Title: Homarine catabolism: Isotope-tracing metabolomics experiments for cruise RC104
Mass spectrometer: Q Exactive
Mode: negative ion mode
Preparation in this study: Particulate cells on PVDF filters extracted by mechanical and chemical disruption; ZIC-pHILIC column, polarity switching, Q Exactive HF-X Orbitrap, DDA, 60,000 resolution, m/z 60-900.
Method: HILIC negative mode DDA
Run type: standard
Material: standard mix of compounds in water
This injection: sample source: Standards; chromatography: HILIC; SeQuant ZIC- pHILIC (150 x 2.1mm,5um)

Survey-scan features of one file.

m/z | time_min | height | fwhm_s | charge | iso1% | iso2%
212.3619 | 0.84 | 1.2e4 | 19 | - | - | -
294.9035 | 0.86 | 1.5e4 | 18 | - | - | -
212.8734 | 0.88 | 4.5e4 | 10 | - | - | -
118.0035 | 0.88 | 3.7e4 | 186 | - | - | -
212.0252 | 0.88 | 1.7e4 | 44 | - | - | -
160.9533 | 0.88 | 1.3e4 | 15 | - | - | -
99.9245 | 0.88 | 1.3e4 | 9 | - | - | -
235.9534 | 0.88 | 1.1e4 | 13 | - | - | -
114.9343 | 0.91 | 1.2e4 | 6 | - | - | -
157.0111 | 0.91 | 1.0e4 | 8 | - | - | -
273.0764 | 0.93 | 1.5e4 | 34 | - | - | -
94.0286 | 0.93 | 1.4e4 | 31 | - | - | -
116.0786 | 0.93 | 1.1e4 | 32 | - | - | -
312.0112 | 0.93 | 1.1e4 | 21 | - | - | -
170.9960 | 0.93 | 9.9e3 | 51 | - | - | -
246.9297 | 0.95 | 1.3e4 | 16 | - | - | -
170.0814 | 0.95 | 1.1e4 | 49 | - | - | -
147.0190 | 0.97 | 9.7e3 | 28 | - | - | -
158.9554 | 0.99 | 1.1e4 | 15 | - | - | -
95.9844 | 0.99 | 1.0e4 | 13 | - | - | -
133.0396 | 1.02 | 1.3e4 | 11 | - | - | -
61.0032 | 1.04 | 1.4e4 | 47 | - | - | -
177.0913 | 1.04 | 1.1e4 | 16 | - | - | -
212.0167 | 1.06 | 2.7e4 | 34 | - | - | -
160.0144 | 1.08 | 1.2e4 | 18 | - | - | -
145.0509 | 1.10 | 3.1e4 | 7 | - | - | -
114.9350 | 1.10 | 1.5e4 | 37 | - | - | -
74.9925 | 1.13 | 5.1e4 | 60 | - | - | -
211.0667 | 1.13 | 1.3e4 | 6 | - | - | -
71.0126 | 1.13 | 1.0e4 | 20 | - | - | -
180.9573 | 1.15 | 2.1e4 | 45 | - | - | -
107.0490 | 1.15 | 1.1e4 | 27 | - | - | -
91.0388 | 1.17 | 1.0e4 | 24 | - | - | -
61.0168 | 1.19 | 5.1e4 | 8 | - | - | -
294.1792 | 1.19 | 1.8e4 | 82 | - | - | -
61.0362 | 1.23 | 3.5e4 | 10 | - | - | -
165.0400 | 1.23 | 1.5e4 | 8 | - | - | -
212.3615 | 1.23 | 1.3e4 | 13 | - | - | -
182.9306 | 1.23 | 1.1e4 | 42 | - | - | -
297.1529 | 1.25 | 6.6e4 | 27 | 1 | 21 | -
211.2795 | 1.25 | 4.5e4 | 5 | - | - | -
312.1719 | 1.25 | 2.8e4 | 27 | - | - | -
157.0110 | 1.25 | 1.4e4 | 16 | - | - | -
170.9960 | 1.25 | 1.1e4 | 13 | - | - | -
110.0348 | 1.27 | 5.6e4 | 11 | - | - | -
76.9868 | 1.27 | 4.6e4 | 13 | - | - | -
156.9422 | 1.27 | 1.8e4 | 23 | - | - | -
84.0191 | 1.27 | 1.3e4 | 11 | - | - | -
146.0350 | 1.27 | 1.2e4 | 15 | - | - | -
211.7869 | 1.27 | 1.2e4 | 9 | - | - | -
145.0509 | 1.29 | 5.2e4 | 7 | - | - | -
150.0663 | 1.29 | 4.1e4 | 20 | - | - | -
273.9169 | 1.29 | 1.2e4 | 67 | - | - | -
265.1477 | 1.36 | 1.5e4 | 12 | - | - | -
222.1574 | 1.36 | 1.1e4 | 31 | - | - | -
114.9329 | 1.38 | 1.6e4 | 19 | - | - | -
160.0143 | 1.38 | 1.2e4 | 28 | - | - | -
199.1697 | 1.40 | 5.9e4 | 32 | - | - | -
121.0282 | 1.40 | 3.2e4 | 6 | - | - | -
239.0670 | 1.40 | 1.6e4 | 15 | - | - | -
211.2801 | 1.43 | 4.4e4 | 12 | - | - | -
119.0239 | 1.43 | 1.2e4 | 14 | - | - | -
251.0318 | 1.43 | 1.2e4 | 10 | - | - | -
185.1540 | 1.43 | 1.1e4 | 10 | - | - | -
160.0508 | 1.43 | 9.7e3 | 15 | - | - | -
141.0004 | 1.45 | 6.8e4 | 35 | - | - | -
61.0363 | 1.45 | 1.7e4 | 8 | - | - | -
241.2170 | 1.45 | 1.3e4 | 18 | - | - | -
339.1999 | 1.47 | 1.7e4 | 26 | - | - | -
294.9035 | 1.47 | 1.5e4 | 37 | - | - | -
130.0399 | 1.49 | 4.4e4 | 13 | - | - | -
119.0603 | 1.49 | 1.3e4 | 20 | - | - | -
65.0132 | 1.51 | 6.8e4 | 24 | - | - | -
105.0446 | 1.51 | 6.0e4 | 13 | - | - | -
133.0509 | 1.51 | 5.7e4 | 6 | - | - | -
121.0508 | 1.51 | 5.7e4 | 13 | - | - | -
123.0552 | 1.51 | 5.4e4 | 21 | - | - | -
148.0507 | 1.51 | 5.2e4 | 5 | - | - | -
163.0617 | 1.51 | 4.4e4 | 12 | - | - | -
122.0349 | 1.51 | 4.0e4 | 5 | - | - | -
131.0352 | 1.51 | 3.7e4 | 14 | - | - | -
147.0667 | 1.51 | 3.7e4 | 5 | - | - | -
159.0667 | 1.51 | 3.4e4 | 13 | - | - | -
118.0399 | 1.51 | 3.4e4 | 13 | - | - | -
134.0713 | 1.51 | 3.2e4 | 12 | - | - | -
96.0555 | 1.51 | 2.8e4 | 12 | - | - | -
175.0617 | 1.51 | 2.7e4 | 18 | - | - | -
135.0665 | 1.51 | 2.6e4 | 13 | - | - | -
186.0777 | 1.51 | 2.3e4 | 13 | - | - | -
177.0774 | 1.51 | 2.2e4 | 15 | - | - | -
165.0772 | 1.51 | 2.1e4 | 4 | - | - | -
90.0085 | 1.51 | 2.0e4 | 21 | - | - | -
149.0459 | 1.51 | 1.9e4 | 17 | - | - | -
116.0242 | 1.51 | 1.6e4 | 8 | - | - | -
156.0558 | 1.51 | 1.4e4 | 17 | - | - | -
161.0824 | 1.51 | 1.4e4 | 18 | - | - | -
135.0553 | 1.51 | 1.2e4 | 6 | - | - | -
152.0456 | 1.51 | 1.1e4 | 47 | - | - | -
305.0819 | 1.53 | 1.7e4 | 18 | - | - | -
212.1323 | 1.55 | 3.4e4 | 48 | - | - | -
